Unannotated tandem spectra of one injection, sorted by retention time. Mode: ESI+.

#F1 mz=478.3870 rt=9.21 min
[478.3900, 96]
[88.1136, 100]

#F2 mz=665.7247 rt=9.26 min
[665.7200, 47]
[648.6608, 3]
[609.3897, 9]
[578.6321, 5]
[564.6016, 100]
[553.3362, 7]
[552.3196, 2]
[497.2716, 4]
[496.2705, 5]
[102.1281, 18]

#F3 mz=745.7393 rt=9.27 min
[745.7326, 7]
[630.5428, 5]
[604.5356, 7]
[467.5359, 100]
[466.5325, 55]
[466.0936, 2]
[355.4160, 7]
[354.4101, 8]
[88.1141, 3]

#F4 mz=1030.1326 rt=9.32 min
[1030.1454, 40]
[1012.8480, 10]
[994.8508, 18]
[969.8139, 7]
[900.7543, 14]
[680.6129, 12]
[481.5249, 10]
[480.5110, 10]
[466.5343, 100]
[184.0755, 10]

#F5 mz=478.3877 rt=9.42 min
[478.3841, 92]
[88.1134, 100]

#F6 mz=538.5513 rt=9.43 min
[538.5458, 100]
[521.5379, 41]
[503.4942, 17]
[480.2487, 14]
[384.3766, 6]
[356.3981, 12]
[260.1493, 14]
[253.2494, 27]
[151.1430, 4]
[95.0834, 4]

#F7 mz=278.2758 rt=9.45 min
[243.1269, 3]
[218.0738, 6]
[218.0346, 5]
[205.0845, 18]
[158.0127, 30]
[149.0224, 100]
[121.0282, 3]
[98.9750, 10]

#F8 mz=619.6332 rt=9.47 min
[619.6315, 100]
[601.6260, 65]
[482.5534, 11]
[480.5467, 39]
[480.5238, 11]
[341.3929, 24]
[340.3845, 30]

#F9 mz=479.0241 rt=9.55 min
[89.1164, 10]
[88.1132, 100]

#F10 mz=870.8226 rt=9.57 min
[870.8168, 10]
[592.6367, 34]
[480.5493, 100]
[184.0728, 3]

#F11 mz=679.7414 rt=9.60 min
[679.7396, 26]
[592.6357, 100]
[88.1138, 11]

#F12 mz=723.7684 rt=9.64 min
[723.7689, 100]
[689.6426, 14]
[664.4516, 12]
[663.4462, 92]
[608.5848, 11]
[607.3943, 11]
[607.3745, 10]
[551.3314, 15]
[495.2630, 19]
[132.1380, 60]

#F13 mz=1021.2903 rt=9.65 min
[1021.3032, 100]
[1003.8578, 6]
[1002.8978, 9]
[1002.8629, 10]
[604.6160, 4]
[602.5930, 10]
[602.5660, 4]
[383.2711, 5]
[264.2660, 9]
[59.0634, 4]

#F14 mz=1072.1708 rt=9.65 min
[1072.1833, 34]
[1053.9275, 3]
[494.5607, 4]
[480.5493, 100]

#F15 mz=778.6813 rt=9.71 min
[778.6715, 100]
[761.6198, 4]
[743.6165, 36]
[535.4711, 4]
[533.4609, 4]
[521.4573, 4]
[507.4474, 9]
[479.4082, 4]
[473.3247, 12]
[221.0484, 7]

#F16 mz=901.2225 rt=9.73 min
[901.2244, 100]
[613.8943, 4]
[613.8844, 2]
[612.8979, 7]
[612.8670, 9]
[597.7693, 13]
[596.7677, 22]
[595.7668, 14]
[253.3109, 3]
[184.0736, 10]

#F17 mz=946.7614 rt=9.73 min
[946.7661, 100]
[801.6811, 6]
[790.6398, 8]
[789.6447, 4]
[783.6239, 4]
[761.6517, 3]
[601.5228, 14]
[599.4967, 6]
[493.3935, 8]
[491.3716, 8]

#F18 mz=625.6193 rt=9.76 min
[625.6255, 77]
[608.6335, 4]
[608.6121, 8]
[507.5770, 5]
[310.3476, 8]
[284.3336, 5]
[283.3107, 3]
[282.3130, 100]
[254.2836, 3]
[132.1357, 6]

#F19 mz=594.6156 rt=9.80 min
[594.6147, 100]
[577.5894, 1]
[576.6039, 13]
[548.6078, 32]
[338.3786, 3]
[310.3441, 1]
[310.3048, 1]
[296.3393, 1]

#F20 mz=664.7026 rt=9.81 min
[664.7043, 100]
[647.6666, 14]
[608.3920, 58]
[607.3845, 10]
[606.6522, 58]
[552.3337, 57]
[551.3348, 10]
[496.2710, 51]
[495.2666, 22]
[440.2046, 13]

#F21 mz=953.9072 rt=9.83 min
[953.9103, 100]
[907.7237, 1]
[853.6647, 1]
[848.7955, 57]
[795.6098, 2]
[792.7269, 3]
[747.7148, 1]

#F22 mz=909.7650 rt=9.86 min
[909.7559, 100]
[851.6998, 1]
[849.7167, 2]
[849.6291, 1]
[849.5345, 1]
[824.6784, 17]
[823.6744, 1]
[726.6294, 1]
[597.4958, 1]
[59.0644, 3]

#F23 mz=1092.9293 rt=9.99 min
[1092.9275, 58]
[1074.9203, 100]
[666.6249, 2]
[648.6226, 15]
[630.6108, 15]
[427.3061, 3]
[264.2653, 3]

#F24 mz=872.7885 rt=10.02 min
[855.7318, 100]
[601.5099, 47]
[600.5048, 37]
[599.4953, 58]
[598.4886, 40]
[577.5092, 57]
[576.5032, 53]
[575.4949, 96]
[574.4894, 75]
[573.4802, 42]

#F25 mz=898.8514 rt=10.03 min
[881.7491, 83]
[863.7311, 8]
[603.5242, 25]
[602.5215, 22]
[601.5099, 100]
[600.5062, 87]
[599.5000, 49]
[598.4884, 22]
[597.4854, 7]
[508.5811, 96]

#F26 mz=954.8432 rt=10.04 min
[937.7059, 34]
[849.7940, 100]
[847.5409, 74]
[793.7642, 58]
[793.7328, 43]
[564.6218, 53]
[536.5850, 20]
[508.5814, 56]
[184.0695, 32]
[102.1297, 67]

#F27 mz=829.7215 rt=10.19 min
[829.7197, 100]
[811.7352, 3]
[811.6891, 4]
[573.4860, 19]
[551.5927, 35]
[551.5048, 5]
[550.5908, 11]
[550.5609, 4]
[517.4604, 4]
[261.2204, 4]

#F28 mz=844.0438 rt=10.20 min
[564.6020, 39]
[184.0813, 100]
[184.0714, 89]

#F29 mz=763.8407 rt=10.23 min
[763.8339, 100]
[746.7677, 7]
[676.7453, 10]
[676.7177, 15]
[662.7303, 2]
[662.7042, 5]
[648.7000, 35]
[185.0758, 3]
[184.0732, 21]
[116.1440, 73]

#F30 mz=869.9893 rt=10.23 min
[684.5885, 61]
[601.5050, 14]
[599.4876, 43]
[591.6608, 100]
[208.0011, 17]
[184.0781, 16]

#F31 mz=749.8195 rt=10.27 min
[749.8248, 98]
[662.7402, 8]
[662.7150, 23]
[648.7031, 100]
[646.6326, 3]
[634.5966, 4]
[608.5410, 2]
[284.2826, 4]
[102.1296, 18]

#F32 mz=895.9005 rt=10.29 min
[878.7437, 50]
[836.6249, 92]
[827.7131, 80]
[827.6853, 61]
[594.8491, 76]
[593.8359, 66]
[592.8389, 81]
[591.8235, 100]
[551.5059, 84]
[88.1129, 69]

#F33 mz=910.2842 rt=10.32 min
[910.2917, 100]
[828.7112, 3]
[612.8927, 2]
[611.8784, 7]
[610.8677, 9]
[609.8608, 11]
[608.8535, 9]
[607.8480, 9]
[606.8384, 13]
[605.8310, 12]

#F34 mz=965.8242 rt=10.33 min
[965.8170, 100]
[929.6977, 1]
[924.8130, 1]
[906.6308, 1]
[905.7388, 2]
[905.6823, 1]
[880.7369, 22]
[537.6034, 1]
[59.0636, 3]

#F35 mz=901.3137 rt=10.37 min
[884.7785, 8]
[883.7729, 9]
[613.8915, 2]
[604.5366, 22]
[603.5324, 49]
[602.5215, 46]
[601.5168, 100]
[339.2892, 2]
[265.2525, 2]

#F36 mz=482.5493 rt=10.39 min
[358.3932, 3]
[356.3879, 27]
[328.3571, 100]
[310.3458, 3]

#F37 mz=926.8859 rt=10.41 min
[909.7842, 30]
[891.7728, 2]
[629.5468, 43]
[627.5309, 46]
[605.5361, 2]
[604.5344, 2]
[603.5287, 5]
[601.5168, 37]
[599.4979, 9]
[536.6105, 100]

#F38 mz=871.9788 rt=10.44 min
[854.7670, 100]
[686.6017, 90]
[603.5262, 45]
[601.5258, 65]
[593.6816, 58]
[593.6566, 51]
[593.6309, 54]
[589.5140, 73]
[574.4736, 44]
[481.5219, 46]

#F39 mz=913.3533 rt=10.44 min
[614.8925, 2]
[613.8892, 16]
[612.8842, 34]
[611.8768, 58]
[610.8714, 85]
[609.8651, 100]
[608.8583, 87]
[607.8473, 9]

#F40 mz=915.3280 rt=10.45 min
[915.3297, 100]
[912.4077, 1]
[614.8923, 3]
[613.8902, 16]
[612.8839, 37]
[611.8781, 55]
[610.8713, 53]
[609.8646, 6]

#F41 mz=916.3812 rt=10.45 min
[913.4102, 2]
[614.8920, 6]
[613.8897, 47]
[612.8845, 95]
[611.8774, 100]
[610.8727, 14]

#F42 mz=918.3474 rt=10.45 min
[918.3466, 99]
[915.4126, 3]
[615.8967, 2]
[614.8962, 27]
[613.8884, 100]
[612.8833, 28]
[611.9068, 3]

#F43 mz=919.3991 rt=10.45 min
[615.8971, 12]
[614.8924, 100]
[613.8893, 69]
[612.8839, 8]

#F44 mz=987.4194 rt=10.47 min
[987.4203, 100]
[929.7598, 1]
[929.7184, 1]
[905.7515, 20]
[88.1127, 8]

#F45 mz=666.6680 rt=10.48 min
[666.6770, 100]
[648.6689, 28]
[648.6392, 12]
[578.6154, 6]
[551.5031, 7]
[351.3609, 11]
[319.3391, 4]
[310.3546, 4]
[309.3106, 6]
[295.3050, 4]

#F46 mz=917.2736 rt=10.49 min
[614.8935, 7]
[613.8914, 63]
[612.8846, 100]
[611.8789, 10]

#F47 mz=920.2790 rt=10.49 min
[616.8966, 5]
[615.8969, 100]
[614.8942, 90]
[613.8896, 35]
[612.8844, 2]

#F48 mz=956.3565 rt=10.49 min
[956.3601, 100]
[938.8258, 2]
[855.7394, 2]
[699.5300, 2]
[671.4949, 3]
[59.0629, 3]

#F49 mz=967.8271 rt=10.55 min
[967.8386, 81]
[909.8105, 3]
[909.7636, 6]
[907.7670, 14]
[882.7562, 100]
[849.8277, 2]
[820.7608, 3]

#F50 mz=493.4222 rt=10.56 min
[458.3030, 3]
[103.1313, 29]
[102.1277, 100]
[60.0854, 9]

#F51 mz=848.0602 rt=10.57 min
[830.6885, 50]
[760.8241, 100]
[746.8049, 24]
[662.6375, 21]
[662.6046, 22]
[576.5133, 43]
[575.4970, 44]
[574.4908, 57]
[573.4957, 34]
[550.4983, 29]

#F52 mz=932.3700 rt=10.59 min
[932.3731, 100]
[632.5534, 29]
[631.5536, 42]
[630.5709, 16]
[628.8875, 16]
[627.9084, 24]
[611.8879, 25]
[606.5511, 35]
[605.5468, 28]
[74.0993, 26]

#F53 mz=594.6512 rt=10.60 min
[594.6497, 100]
[592.7263, 4]
[562.6045, 4]
[356.3857, 9]
[71.0864, 3]
[62.0633, 4]

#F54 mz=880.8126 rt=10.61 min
[880.8113, 100]
[607.5511, 8]
[606.5446, 12]
[605.5427, 9]
[604.5481, 2]
[581.5294, 11]
[580.5251, 17]
[579.5251, 17]
[578.5175, 10]
[577.5086, 4]

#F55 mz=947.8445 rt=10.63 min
[665.4684, 18]
[645.9467, 18]
[644.9389, 83]
[643.9427, 93]
[642.9282, 41]
[642.9067, 17]
[612.8870, 26]
[611.8691, 30]
[610.8818, 34]
[88.1125, 100]

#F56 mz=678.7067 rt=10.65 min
[678.7062, 100]
[661.6876, 2]
[661.4413, 3]
[660.6973, 13]
[632.7104, 19]
[580.5330, 3]
[534.6024, 1]
[338.3781, 3]
[291.2350, 1]
[221.1381, 1]

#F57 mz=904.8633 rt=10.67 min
[887.7958, 15]
[631.5566, 4]
[630.5523, 3]
[607.5563, 25]
[606.5522, 23]
[605.5416, 100]
[604.5379, 91]
[603.5297, 54]
[602.5227, 26]
[601.5172, 8]

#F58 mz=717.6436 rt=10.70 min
[717.6357, 100]
[700.5966, 15]
[602.5079, 6]
[588.6626, 16]
[378.2693, 9]
[370.3553, 69]
[370.3290, 24]
[369.3513, 55]
[184.0716, 30]

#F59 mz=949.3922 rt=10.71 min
[949.3981, 100]
[933.8100, 1]
[933.7809, 2]
[907.7791, 2]
[645.9410, 14]
[644.9387, 31]
[643.9394, 2]
[613.8923, 7]
[612.8862, 16]
[611.8813, 1]

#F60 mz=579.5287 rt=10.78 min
[579.5316, 49]
[301.1409, 100]

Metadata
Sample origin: Mus musculus
Study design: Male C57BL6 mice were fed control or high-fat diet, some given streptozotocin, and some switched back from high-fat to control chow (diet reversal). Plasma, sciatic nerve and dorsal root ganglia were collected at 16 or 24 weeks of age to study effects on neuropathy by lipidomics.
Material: dorsal root ganglia
Strain: C57BL/6
Time: 16 weeks of age
Treatment: high-fat diet
Title: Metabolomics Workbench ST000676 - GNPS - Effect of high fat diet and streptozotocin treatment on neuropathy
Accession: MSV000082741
